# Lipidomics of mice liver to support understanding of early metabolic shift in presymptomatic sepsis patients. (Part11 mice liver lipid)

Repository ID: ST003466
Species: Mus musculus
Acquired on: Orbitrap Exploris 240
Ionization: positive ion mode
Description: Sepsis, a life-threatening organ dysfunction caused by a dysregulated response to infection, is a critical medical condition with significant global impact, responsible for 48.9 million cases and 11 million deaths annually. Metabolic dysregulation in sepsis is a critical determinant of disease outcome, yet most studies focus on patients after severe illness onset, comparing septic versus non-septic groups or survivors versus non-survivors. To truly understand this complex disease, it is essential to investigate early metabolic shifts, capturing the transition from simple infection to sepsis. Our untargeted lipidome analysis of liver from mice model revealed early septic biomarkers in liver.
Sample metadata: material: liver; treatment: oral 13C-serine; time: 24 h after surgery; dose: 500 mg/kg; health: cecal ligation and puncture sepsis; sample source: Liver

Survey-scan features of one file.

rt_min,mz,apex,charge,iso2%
4.38,804.227,1.5e5,1,60
4.38,814.558,1.3e5,-,-
4.40,790.212,6.1e5,1,58
4.40,503.887,3.8e5,2,-
4.42,788.542,1.3e5,1,20
4.42,496.472,1.3e5,1,-
4.44,792.574,1.3e5,-,-
4.45,371.101,4.8e5,1,18
4.45,445.120,1.8e5,1,25
4.46,580.228,1.5e5,1,-
4.48,422.399,5.5e5,1,-
4.50,843.600,6.7e5,1,15
4.50,620.492,2.3e5,1,-
4.50,828.565,1.3e5,-,-
4.51,857.615,4.4e5,1,19
4.51,842.579,2.0e5,-,-
4.51,806.507,1.8e5,1,-
4.52,852.554,2.0e5,1,65
4.54,751.619,8.2e5,1,12
4.54,376.313,7.4e5,2,-
4.55,823.605,2.3e5,1,16
4.55,640.195,2.0e5,-,-
4.55,412.306,1.4e5,2,-
4.55,641.196,1.3e5,-,-
4.56,595.137,3.0e5,1,42
4.59,554.442,1.3e6,1,12
4.59,658.439,1.9e5,1,-
4.59,585.349,1.2e5,1,-
4.65,866.590,1.6e5,1,-
4.67,900.559,1.4e5,1,-
4.71,418.880,1.4e5,-,-
4.73,552.197,1.1e6,1,35
4.73,814.559,5.6e5,-,-
4.73,829.556,4.9e5,-,-
4.74,445.120,6.5e5,-,-
4.74,818.590,6.4e5,1,-
4.74,355.070,6.1e5,-,-
4.74,368.425,3.1e5,-,-
4.74,424.364,2.6e5,-,-
4.75,781.187,8.6e5,-,-
4.75,782.186,8.0e5,1,51
4.75,778.325,7.0e5,-,-
4.75,371.102,6.6e5,-,-
4.75,299.062,5.6e5,-,-
4.75,282.905,5.1e5,-,-
4.76,828.553,8.2e5,-,-
4.76,817.261,5.3e5,-,-
4.76,227.450,4.7e5,-,-
4.76,288.922,4.0e5,-,-
4.76,350.892,3.8e5,-,-
4.76,359.029,3.3e5,-,-
4.76,830.559,3.3e5,-,-
4.76,438.379,2.4e5,-,-
4.76,388.254,2.4e5,-,-
4.77,803.244,1.1e6,-,-
4.77,790.247,9.3e5,1,43
4.77,232.928,2.0e5,-,-
4.80,698.499,1.1e6,1,-
4.80,712.514,6.1e5,1,-
4.80,653.441,5.9e5,1,-
4.80,778.538,4.0e5,-,-
4.80,806.554,3.1e5,-,-
4.81,620.492,1.7e5,-,-
4.81,856.641,1.7e5,-,-
4.81,804.489,1.5e5,-,-
4.83,338.342,1.3e5,-,-
4.84,838.559,8.8e5,1,-
4.84,821.533,1.4e5,-,-
4.85,553.198,2.3e5,1,25
4.86,751.619,6.7e5,1,15
4.86,376.313,4.0e5,2,-
4.86,843.515,1.3e5,1,-
4.91,745.154,1.7e5,1,55
4.91,804.224,1.3e5,1,51
4.92,842.590,2.2e5,1,26
4.92,783.111,1.7e5,1,57
4.94,790.211,5.1e5,1,59
4.95,752.545,1.5e5,1,-
4.95,696.483,1.2e5,1,-
4.96,837.200,1.3e5,-,-
4.97,836.199,1.5e5,-,-
4.97,430.653,1.3e5,-,-
4.97,662.535,1.2e5,1,-
4.98,645.476,2.8e5,2,-
5.00,754.538,7.7e5,1,14
5.02,878.569,1.2e6,1,20
5.03,786.507,2.6e5,1,14
5.10,429.373,3.5e5,1,12
5.10,469.365,3.1e5,-,-
5.10,470.369,1.8e5,1,-
5.12,590.481,1.9e5,1,-
5.12,772.550,1.5e5,1,-
5.15,814.559,1.3e5,1,-
5.18,778.538,1.2e6,1,-
5.19,900.559,3.9e5,1,23
5.20,788.544,7.6e5,1,-
5.20,599.504,1.6e5,1,-
5.20,771.517,1.4e5,1,-
5.20,793.499,1.3e5,1,-
5.20,672.454,1.3e5,1,-
5.24,627.424,1.2e5,1,-
5.25,686.181,3.0e5,1,55
5.25,678.533,1.8e5,-,-
5.28,802.536,2.7e5,1,-
5.28,645.475,1.8e5,2,-
5.28,818.241,1.8e5,1,64
5.29,790.211,1.3e6,1,56
5.29,767.135,2.7e5,1,58
5.30,804.226,3.9e5,1,68
5.30,783.109,3.6e5,1,56
5.32,445.120,3.4e5,1,24
5.32,701.559,2.6e5,1,-
5.33,462.147,6.4e5,1,22
5.34,811.522,7.9e5,1,13
5.34,790.557,2.7e5,1,-
5.34,830.494,2.4e5,1,-
5.34,836.522,2.2e5,1,-
5.34,846.460,1.7e5,1,39
5.35,826.536,2.3e5,1,-
5.37,426.431,1.7e5,-,-
5.40,762.507,4.3e5,1,20
5.41,684.454,2.9e5,1,-
5.41,704.520,1.9e5,2,-
5.42,698.274,7.0e5,1,51
5.42,593.157,3.7e5,1,47
5.42,912.197,2.7e5,1,75
5.42,611.365,1.3e5,1,-
5.45,716.229,1.3e5,1,56
5.46,835.532,1.3e5,-,-
5.46,419.315,1.3e5,-,-
5.50,834.528,1.9e5,-,-
5.51,736.492,2.0e5,1,-
5.51,837.620,2.0e5,1,29
5.51,557.457,1.2e5,1,-
5.52,881.515,7.7e5,1,19
5.52,897.481,4.4e5,1,25
5.53,859.533,9.7e5,1,20
5.53,754.538,7.6e5,1,19
5.53,599.504,7.2e5,1,12
5.53,762.180,4.5e5,-,-
5.53,903.497,2.0e5,1,26
5.54,790.211,5.0e5,1,55
5.54,763.181,3.7e5,1,35
5.54,965.467,1.8e5,1,23
5.54,818.241,1.7e5,1,79
5.54,804.225,1.5e5,1,62
5.55,517.903,4.6e5,2,-
5.55,1034.798,1.4e5,1,-
5.62,738.507,8.6e5,1,16
5.64,220.935,1.4e5,-,-
5.65,768.555,4.6e5,1,-
5.65,968.261,1.8e5,-,-
5.65,612.200,1.8e5,1,-
5.66,913.200,3.2e5,-,-
5.66,914.197,3.2e5,3,-
5.66,396.332,1.8e5,-,-
5.66,982.510,1.8e5,1,-
5.66,723.865,1.8e5,-,-
5.66,434.762,1.7e5,2,-
5.66,942.228,1.7e5,-,-
5.66,808.580,1.4e5,-,-
5.66,970.260,1.3e5,-,-
5.66,587.367,1.2e5,-,-
5.67,202.078,1.1e6,-,-
5.67,868.525,4.7e5,1,28
5.67,912.197,3.4e5,-,-
5.67,774.564,2.9e5,-,-
5.67,972.491,1.2e5,-,-
5.68,203.086,3.1e5,-,-
5.68,940.229,1.9e5,-,-
5.68,426.343,1.7e5,-,-
5.68,915.196,1.5e5,3,-
5.70,625.519,6.3e5,1,-
5.70,907.532,5.7e5,1,20
5.70,698.499,5.7e5,1,-
5.70,754.565,4.3e5,1,-
5.70,371.240,3.4e5,1,-
5.70,923.499,3.3e5,1,-
5.70,726.530,2.3e5,-,-
5.70,727.534,1.9e5,-,-
5.70,802.536,1.8e5,-,-
5.70,719.289,1.7e5,-,-
5.70,740.548,1.5e5,2,-
5.70,986.532,1.4e5,-,-
5.70,432.280,1.3e5,-,-
5.70,772.564,1.2e5,-,-
5.71,885.549,6.9e5,1,23
5.71,787.523,6.4e5,1,11
5.71,835.533,5.3e5,1,-
5.71,920.541,1.8e5,-,-
5.71,803.539,1.6e5,-,-
5.71,704.778,1.6e5,-,-
5.71,734.051,1.5e5,-,-
5.71,740.708,1.5e5,-,-
5.71,775.567,1.5e5,1,-
5.71,991.481,1.4e5,1,-
5.71,822.460,1.4e5,1,-
5.71,719.038,1.4e5,-,-
5.71,782.236,1.2e5,-,-
5.72,575.503,3.7e5,1,-
